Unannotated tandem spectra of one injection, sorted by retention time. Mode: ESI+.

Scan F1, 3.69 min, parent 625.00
          mz       height
=========================
     77.0388          117
     79.0545           56
     84.0814          144
     91.0548          112
    107.0495         1000
    108.0527           73
    112.1124          169
    119.0497          158
    135.0446          112
    144.1023          109
    152.0629          128
    165.0690          103
    166.0553           69
    167.0850           69
    213.0912          229
    288.1451          114
    289.1621          240
    388.2330           93
    493.2997           86
    506.3316          324
    507.3340           83
    512.2857          123

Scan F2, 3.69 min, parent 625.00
          mz       height
=========================
     77.0391          114
     84.0811          258
     91.0544          121
    107.0495         1000
    112.1125          262
    119.0494          168
    128.0631           78
    135.0445          125
    144.1020          192
    152.0626          189
    165.0691          142
    166.0550           78
    167.0846           98
    213.0919          299
    288.1446          190
    289.1622          429
    388.2331          222
    477.2312           89
    493.3004          136
    506.3315          776
    507.3349          206
    512.2841           88

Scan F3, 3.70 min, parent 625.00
          mz       height
=========================
     77.0392           96
     84.0812          313
     91.0542          104
    107.0496          833
    112.1126          296
    119.0495          124
    135.0447           84
    144.1019          255
    149.0244           92
    152.0626          152
    165.0700          142
    167.0847           96
    213.0913          254
    288.1451          219
    289.1623          478
    303.1424           89
    318.1500           80
    388.2334          300
    477.2307          127
    493.3004          139
    506.3320         1000
    507.3343          248

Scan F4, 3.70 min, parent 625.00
          mz       height
=========================
     77.0390          104
     84.0812          401
     84.9602           87
     91.0547           97
    107.0496          817
    112.1125          346
    138.0917           89
    144.1020          305
    149.0245           95
    152.0622          129
    165.0699          102
    213.0917          188
    249.1964          124
    288.1452          280
    289.1626          494
    303.1431          132
    347.1685          105
    388.2335          402
    477.2307          173
    493.2999          126
    506.3318         1000
    507.3347          261

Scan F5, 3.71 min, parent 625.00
          mz       height
=========================
     77.0388          107
     84.0813          514
    107.0497         1000
    112.1126          493
    123.0910          118
    138.0923          115
    144.1019          404
    149.0247          127
    152.0626          122
    213.0918          154
    225.0921          104
    249.1965          257
    288.1450          347
    289.1617          516
    303.1416          174
    318.1501          110
    347.1682          158
    388.2333          525
    477.2312          237
    493.3002          134
    506.3316          915
    507.3339          213

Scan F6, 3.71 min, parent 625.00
          mz       height
=========================
     84.0813          562
    107.0497         1000
    112.1126          647
    123.0913          146
    138.0915          120
    144.1021          440
    149.0241          121
    167.1177          133
    213.0917          130
    249.1968          465
    288.1450          393
    289.1620          547
    303.1421          173
    318.1498          131
    319.1719          127
    347.1684          172
    388.2338          581
    436.2157          123
    477.2312          272
    493.3000          160
    506.3317          636
    507.3345          160

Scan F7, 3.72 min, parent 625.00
          mz       height
=========================
     84.0812          641
    107.0496         1000
    112.1125          872
    123.0913          177
    138.0921          136
    144.1020          497
    149.0240          128
    151.1228          139
    167.1182          220
    213.0909          131
    249.1969          750
    288.1450          436
    289.1620          574
    303.1428          141
    318.1495          220
    319.1711          184
    347.1681          178
    388.2337          612
    389.2374          127
    477.2316          330
    493.2998          213
    506.3309          472

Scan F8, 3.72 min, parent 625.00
          mz       height
=========================
     69.0452          134
     83.0859          127
     84.0813          583
    107.0497          874
    112.1125          894
    123.0917          188
    144.1019          428
    151.1235          188
    167.1180          300
    213.0920          132
    249.1969         1000
    250.1994          169
    288.1452          392
    289.1623          530
    318.1501          317
    319.1702          221
    347.1689          152
    388.2333          521
    477.2306          283
    493.2999          210
    506.3310          382
    539.1906          132

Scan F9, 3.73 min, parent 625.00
          mz       height
=========================
     69.0448          128
     84.0812          496
    107.0496          626
    112.1124          615
    123.0920          153
    144.1022          401
    151.1231          178
    167.1181          291
    249.1968         1000
    250.1997          170
    288.1446          310
    289.1620          376
    318.1496          356
    319.1693          224
    336.1599          136
    347.1688          119
    388.2330          439
    451.2158          128
    477.2312          203
    493.3001          160
    506.3312          472
    539.1888          117

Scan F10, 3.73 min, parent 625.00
          mz       height
=========================
     69.0451          142
     84.0814          541
    107.0497          536
    112.1125          402
    123.0920          141
    144.1023          406
    151.1235          206
    167.1185          312
    249.1971         1000
    250.2000          167
    288.1450          327
    289.1609          263
    318.1495          283
    319.1697          202
    336.1598          114
    388.2336          490
    389.2364          108
    451.2156          126
    477.2310          168
    493.3001          103
    506.3317          510
    507.3344          127

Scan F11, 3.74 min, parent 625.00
          mz       height
=========================
     69.0448          139
     84.0813          631
    107.0496          556
    112.1124          263
    123.0914          130
    144.1022          502
    151.1233          181
    167.1183          285
    225.0919          119
    249.1970         1000
    250.1998          168
    270.1374          108
    288.1452          377
    289.1590          187
    318.1499          189
    319.1706          149
    388.2339          681
    389.2369          130
    451.2153          118
    477.2318          177
    506.3315          460
    507.3338          113

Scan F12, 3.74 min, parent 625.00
          mz       height
=========================
     69.0452          150
     84.0813          715
    107.0498          724
    112.1124          183
    123.0919          120
    138.0923          111
    144.1025          556
    151.1230          198
    167.1185          296
    225.0926          108
    249.1971         1000
    250.1995          172
    270.1391          137
    288.1454          430
    289.1582          151
    318.1503          112
    319.1720          126
    388.2337          774
    389.2368          155
    451.2157          124
    477.2314          177
    506.3318          337

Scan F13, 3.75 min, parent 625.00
          mz       height
=========================
     69.0451          151
     77.0390          101
     84.0813          658
    107.0496          912
    112.1125          152
    123.0910          110
    138.0917          138
    144.1022          510
    151.1232          197
    167.1181          290
    223.1229           94
    249.1969         1000
    250.1996          170
    270.1384          114
    288.1455          373
    289.1565          120
    319.1727          130
    388.2335          670
    389.2365          129
    451.2160          126
    477.2309          182
    506.3307          184

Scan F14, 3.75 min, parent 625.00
          mz       height
=========================
     69.0449          142
     77.0392          105
     84.0814          524
    107.0497         1000
    112.1129          137
    123.0920          115
    138.0919          153
    144.1024          391
    151.1233          202
    167.1184          284
    223.1241          101
    249.1971          991
    250.1998          168
    258.1712           88
    288.1450          278
    289.1578           96
    319.1733          166
    388.2336          475
    389.2374          100
    451.2159          143
    477.2315          203
    506.3326           88

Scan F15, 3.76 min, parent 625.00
          mz       height
=========================
     69.0448          150
     77.0390           98
     84.0812          419
    106.0655          124
    107.0497          863
    112.1125          124
    123.0913           97
    138.0918          136
    144.1023          303
    151.1231          203
    167.1183          296
    207.1859           83
    209.1078          153
    223.1234           92
    249.1968         1000
    250.1998          180
    288.1449          204
    319.1730          202
    388.2333          309
    436.2159          111
    451.2151          145
    477.2310          206

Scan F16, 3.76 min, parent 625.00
          mz       height
=========================
     69.0453          135
     84.0812          322
    106.0655          198
    107.0497          596
    112.1123          111
    123.0917           92
    138.0918           89
    144.1022          244
    151.1232          199
    167.1183          289
    209.1078          243
    223.1239          101
    249.1968         1000
    250.1998          167
    288.1449          176
    289.1591           86
    319.1731          186
    362.2412          103
    388.2332          251
    436.2150          142
    451.2147          147
    477.2304          158

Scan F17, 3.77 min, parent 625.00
          mz       height
=========================
     69.0448          135
     84.0813          328
    106.0657          295
    107.0500          381
    112.1127          112
    123.0918           99
    144.1022          251
    151.1235          209
    167.1183          283
    209.1080          401
    223.1235          115
    249.1970         1000
    250.1999          175
    288.1452          189
    289.1598           93
    319.1731          151
    362.2420          202
    363.2000           86
    388.2332          257
    436.2161          185
    451.2160          181
    477.2308          111

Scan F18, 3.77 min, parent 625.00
          mz       height
=========================
     69.0451          132
     84.0813          371
    106.0657          412
    107.0504          217
    112.1125          106
    123.0917          106
    144.1024          279
    151.1234          199
    167.1184          290
    209.1082          582
    210.1112           95
    223.1236          119
    249.1969         1000
    250.2003          176
    288.1454          195
    347.1693           89
    362.2422          283
    363.1996           88
    388.2334          252
    436.2162          152
    437.2328          102
    451.2157          199

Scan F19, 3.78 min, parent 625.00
          mz       height
=========================
     69.0450          140
     84.0813          470
    106.0656          576
    107.0500          125
    112.1128          112
    123.0915          133
    144.1020          333
    151.1233          205
    167.1182          293
    209.1077          748
    210.1110          135
    223.1237          140
    249.1969         1000
    250.1993          166
    288.1447          214
    347.1679          100
    362.2418          401
    363.1997          106
    388.2332          282
    436.2156          101
    437.2352          233
    451.2150          279

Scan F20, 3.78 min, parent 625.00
          mz       height
=========================
     69.0451          139
     84.0813          509
    106.0658          693
    112.1126          117
    123.0918          170
    144.1022          356
    151.1234          210
    167.1183          295
    209.1080          918
    210.1109          146
    223.1242          143
    249.1969         1000
    250.2001          173
    258.1704          108
    288.1453          197
    347.1686           96
    362.2422          415
    363.1993           96
    388.2332          256
    437.2365          446
    451.2158          374
    493.3002           88

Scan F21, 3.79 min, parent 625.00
          mz       height
=========================
     69.0449          139
     84.0812          403
    106.0655          670
    112.1124           90
    123.0918          201
    144.1022          295
    151.1231          198
    167.1181          281
    205.1710           87
    209.1080          902
    210.1110          149
    223.1237          121
    249.1969         1000
    250.1997          173
    258.1710           92
    288.1451          172
    362.2418          379
    388.2334          225
    437.2364          754
    438.2393          144
    451.2155          421
    493.3004          110

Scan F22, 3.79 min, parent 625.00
          mz       height
=========================
     69.0450          138
     84.0812          299
    106.0655          573
    112.1125           73
    123.0919          192
    144.1023          218
    151.1233          199
    167.1180          301
    205.1704           76
    209.1079          742
    210.1108          126
    223.1236           99
    249.1968         1000
    250.1999          172
    288.1451          146
    362.2415          306
    388.2336          202
    437.2360          975
    438.2399          188
    451.2152          379
    452.2193           76
    493.3003           83

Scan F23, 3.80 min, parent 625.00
          mz       height
=========================
     69.0450          147
     84.0813          193
    106.0655          409
    112.1125           53
    123.0917          135
    144.1019          146
    151.1234          198
    167.1182          305
    205.1706           55
    209.1080          561
    210.1108           90
    223.1242           57
    249.1971          997
    250.2002          182
    288.1450          129
    362.2417          220
    388.2336          194
    437.2363         1000
    438.2396          190
    451.2156          253
    452.2200           48
    453.2128           51

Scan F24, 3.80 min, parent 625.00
          mz       height
=========================
     69.0449          155
     84.0813          173
    106.0656          307
    112.1125           42
    123.0917           91
    133.0862           40
    144.1023          137
    151.1235          200
    167.1184          309
    209.1080          414
    210.1115           72
    223.1239           40
    249.1973          926
    250.2003          180
    288.1453          128
    333.1887           44
    362.2421          202
    388.2336          205
    437.2365         1000
    438.2403          188
    451.2160          162
    453.2122           48

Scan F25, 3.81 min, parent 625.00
          mz       height
=========================
     69.0450          134
     84.0813          155
    106.0656          249
    123.0915           59
    144.1022          123
    151.1235          179
    167.1182          276
    209.1080          337
    210.1107           55
    249.1972          824
    250.2000          164
    288.1454          123
    362.2419          214
    388.2335          199
    389.2365           40
    437.2362         1000
    438.2397          189
    451.2155          125
    453.2099           47

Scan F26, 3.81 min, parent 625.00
          mz       height
=========================
     69.0450           94
     84.0812          119
    106.0656          198
    133.0863           42
    144.1019           89
    151.1233          133
    167.1182          198
    209.1077          272
    210.1107           45
    249.1968          645
    250.1999          121
    288.1451           96
    362.2416          197
    388.2332          142
    437.2361         1000
    438.2397          194
    451.2152           98
    453.2099           46

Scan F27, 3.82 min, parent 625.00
          mz       height
=========================
     69.0452           61
     84.0811           81
    106.0656          173
    144.1022           62
    151.1234           84
    167.1182          130
    188.1436           44
    209.1078          234
    249.1968          437
    250.1999           76
    288.1454           63
    362.2418          159
    388.2331           79
    437.2361         1000
    438.2394          190
    451.2153           84
    453.2103           48

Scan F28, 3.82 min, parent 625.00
          mz       height
=========================
     84.0812           62
    106.0655          177
    133.0861           40
    144.1017           43
    151.1230           51
    167.1180           82
    188.1436           47
    209.1077          230
    223.1233           47
    249.1966          269
    250.1997           45
    288.1451           42
    362.2417          108
    388.2335           40
    437.2360         1000
    437.4475           40
    438.2393          199
    451.2155           80
    453.2098           49

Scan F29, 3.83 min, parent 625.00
          mz       height
=========================
     84.0812           48
    106.0655          202
    133.0862           41
    167.1182           67
    188.1439           49
    209.1077          271
    210.1106           43
    223.1236           74
    249.1968          190
    362.2417           59
    437.2361         1000
    437.4475           40
    438.2394          201
    451.2151           78
    453.2102           48

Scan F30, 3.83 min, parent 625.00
          mz       height
=========================
     84.0812           45
    106.0654          265
    120.0809           43
    167.1180           68
    209.1076          357
    210.1105           58
    223.1231          101
    249.1964          172
    437.2358         1000
    438.2392          193
    451.2153           75
    453.2100           48

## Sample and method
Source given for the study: cover crops
Setting: hydroponic
Method: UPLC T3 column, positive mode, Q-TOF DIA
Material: root exudate
Study: CoverCrop RootExudates LCMS/MS DIA
Repository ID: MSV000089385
